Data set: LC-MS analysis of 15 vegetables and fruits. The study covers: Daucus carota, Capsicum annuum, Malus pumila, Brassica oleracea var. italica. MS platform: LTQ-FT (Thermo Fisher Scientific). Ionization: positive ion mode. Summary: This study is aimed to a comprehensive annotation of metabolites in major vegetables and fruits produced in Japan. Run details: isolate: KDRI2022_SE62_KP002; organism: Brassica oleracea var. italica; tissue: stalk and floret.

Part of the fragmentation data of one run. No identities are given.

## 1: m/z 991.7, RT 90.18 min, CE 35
- large (40-100%): 496.3
- medium (10-40%): 478.3 497.4 599.3
- small (0-10%): 479.5 510.4

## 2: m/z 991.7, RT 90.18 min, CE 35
- large (40-100%): 496.3 497.3
- medium (10-40%): 478.3 479.4 498.3 600.3
- small (0-10%): 480.4 510.4 511.3 599.3

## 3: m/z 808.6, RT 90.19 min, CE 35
- large (40-100%): 496.4
- medium (10-40%): 419.3
- small (0-10%): 313.3 478.4

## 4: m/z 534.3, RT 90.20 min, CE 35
- large (40-100%): 475.2 516.4
- medium (10-40%): 184.1
- small (0-10%): 392.4 414.8 460.0 483.0 489.1 515.3 517.2

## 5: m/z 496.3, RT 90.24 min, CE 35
- large (40-100%): 478.4
- medium (10-40%): 184.0

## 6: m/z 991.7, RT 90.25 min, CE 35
- large (40-100%): 479.4 496.3 497.3
- medium (10-40%): 478.3 498.3
- small (0-10%): 480.3 510.4 511.5 599.4 600.3

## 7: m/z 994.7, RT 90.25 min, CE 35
- large (40-100%): 496.3 497.3 498.3
- medium (10-40%): 478.3 479.4 480.4 481.4 499.4 600.3 601.3

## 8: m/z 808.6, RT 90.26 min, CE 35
- large (40-100%): 496.4
- medium (10-40%): 313.3 419.4
- small (0-10%): 478.5

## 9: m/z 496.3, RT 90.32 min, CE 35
- large (40-100%): 478.3
- medium (10-40%): 184.0

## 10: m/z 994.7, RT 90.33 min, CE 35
- large (40-100%): 496.3 497.3 498.3
- medium (10-40%): 478.4 479.4 480.4 499.3 601.2
- small (0-10%): 481.4 600.3

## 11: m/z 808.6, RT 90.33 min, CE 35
- large (40-100%): 496.4
- medium (10-40%): 419.4
- small (0-10%): 313.2

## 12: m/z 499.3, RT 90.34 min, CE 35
- large (40-100%): 481.4
- medium (10-40%): 184.0 185.0 186.0 479.4 480.7
- small (0-10%): 187.0

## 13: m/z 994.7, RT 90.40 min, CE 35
- large (40-100%): 496.3 497.3 498.3
- medium (10-40%): 478.4 479.3 480.4 499.4 600.4
- small (0-10%): 511.4 512.4

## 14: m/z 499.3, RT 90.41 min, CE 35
- large (40-100%): 481.4
- medium (10-40%): 184.0 185.0 186.0 479.3 480.5
- small (0-10%): 187.0

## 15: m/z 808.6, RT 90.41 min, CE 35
- large (40-100%): 496.4
- medium (10-40%): 419.3 497.4
- small (0-10%): 313.3 420.4

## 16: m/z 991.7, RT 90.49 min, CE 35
- large (40-100%): 496.4
- medium (10-40%): 478.4 599.2
- small (0-10%): 510.4 932.5

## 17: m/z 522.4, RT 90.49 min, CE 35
- large (40-100%): 184.0 504.4
- small (0-10%): 478.4

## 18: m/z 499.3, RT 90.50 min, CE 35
- large (40-100%): 481.5
- medium (10-40%): 184.0 185.0 186.0 480.6
- small (0-10%): 187.1 479.4

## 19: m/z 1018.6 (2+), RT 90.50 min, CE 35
- large (40-100%): 496.3 1540.5 1932.9
- medium (10-40%): 478.3 497.3 991.3 1044.7 1541.7 1932.2 1933.9

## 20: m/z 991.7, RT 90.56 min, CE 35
- large (40-100%): 496.3
- medium (10-40%): 478.3
- small (0-10%): 510.3 599.2

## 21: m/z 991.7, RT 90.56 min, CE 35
- large (40-100%): 496.3
- medium (10-40%): 478.4 497.3
- small (0-10%): 479.4 510.4 599.3

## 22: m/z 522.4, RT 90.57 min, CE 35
- large (40-100%): 184.0 504.4
- small (0-10%): 478.4

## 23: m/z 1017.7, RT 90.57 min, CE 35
- large (40-100%): 478.4 496.3 522.3
- medium (10-40%): 504.5
- small (0-10%): 503.9 510.3 536.5 625.4 679.3 958.8

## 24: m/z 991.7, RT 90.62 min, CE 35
- large (40-100%): 496.3
- medium (10-40%): 478.3
- small (0-10%): 510.4 599.3

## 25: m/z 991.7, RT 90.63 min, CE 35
- large (40-100%): 478.4 496.3
- medium (10-40%): 497.3 599.3
- small (0-10%): 479.4 510.4 600.3

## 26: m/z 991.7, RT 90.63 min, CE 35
- large (40-100%): 496.3 497.3
- medium (10-40%): 478.4 479.4 498.4 600.2
- small (0-10%): 480.4 510.4 511.4 599.3

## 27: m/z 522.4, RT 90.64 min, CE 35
- large (40-100%): 184.0 504.4

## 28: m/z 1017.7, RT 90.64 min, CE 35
- large (40-100%): 478.4 496.3 522.3
- medium (10-40%): 504.4
- small (0-10%): 479.4 510.4 625.1 679.3

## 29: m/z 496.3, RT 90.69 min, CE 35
- large (40-100%): 478.4
- medium (10-40%): 184.0

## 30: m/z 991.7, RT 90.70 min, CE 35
- large (40-100%): 496.3
- medium (10-40%): 478.4 497.4 599.2
- small (0-10%): 479.5 510.4
